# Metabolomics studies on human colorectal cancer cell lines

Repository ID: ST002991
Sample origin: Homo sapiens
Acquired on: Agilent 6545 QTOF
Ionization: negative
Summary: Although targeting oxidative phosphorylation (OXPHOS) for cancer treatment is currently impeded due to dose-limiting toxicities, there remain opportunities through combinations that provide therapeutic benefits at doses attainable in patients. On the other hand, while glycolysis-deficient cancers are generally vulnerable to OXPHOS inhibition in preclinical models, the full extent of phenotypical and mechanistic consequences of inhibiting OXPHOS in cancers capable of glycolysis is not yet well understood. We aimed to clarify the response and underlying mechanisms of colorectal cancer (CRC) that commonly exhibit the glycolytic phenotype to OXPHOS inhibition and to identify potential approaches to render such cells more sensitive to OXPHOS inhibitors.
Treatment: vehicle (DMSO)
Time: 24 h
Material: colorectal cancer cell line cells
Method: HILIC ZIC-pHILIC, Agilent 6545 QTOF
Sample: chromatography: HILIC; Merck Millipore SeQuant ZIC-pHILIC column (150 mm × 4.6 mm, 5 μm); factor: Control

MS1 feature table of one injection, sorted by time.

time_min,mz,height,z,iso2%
27.58,156.949,2.4e3,-,-
27.59,195.923,2.4e3,-,-
27.61,344.062,3.0e3,-,-
27.62,434.098,5.3e3,-,-
27.62,174.971,3.3e3,-,-
27.63,189.032,4.6e3,-,-
27.63,334.543,3.6e3,-,-
27.63,242.103,2.4e3,-,-
27.63,437.088,2.1e3,-,-
27.63,241.964,1.9e3,-,-
27.64,198.958,9.5e3,-,-
27.64,164.035,8.1e3,-,-
27.65,240.142,3.0e3,-,-
27.66,191.036,2.1e3,-,-
27.70,426.079,4.3e3,1,-
27.71,224.020,2.1e3,-,-
27.72,335.041,3.1e3,2,-
27.72,214.914,2.3e3,-,-
27.73,326.033,4.2e3,-,-
27.74,418.099,2.7e3,-,-
27.74,414.877,2.7e3,-,-
27.74,147.028,2.1e3,-,-
27.76,396.864,4.2e3,-,-
27.76,412.114,3.1e3,-,-
27.76,272.901,2.7e3,-,-
27.76,238.978,2.0e3,-,-
27.78,238.127,8.0e3,-,-
27.78,336.918,4.0e3,1,-
27.78,312.548,2.1e3,-,-
27.78,262.143,1.9e3,-,-
27.79,436.109,4.8e3,1,-
27.79,474.841,3.2e3,-,-
27.79,329.092,2.7e3,-,-
27.79,233.039,2.6e3,-,-
27.79,303.544,2.6e3,-,-
27.79,451.075,2.4e3,-,-
27.79,197.974,2.1e3,-,-
27.80,233.020,5.4e3,-,-
27.80,396.887,2.2e3,-,-
27.81,306.076,4.4e3,-,-
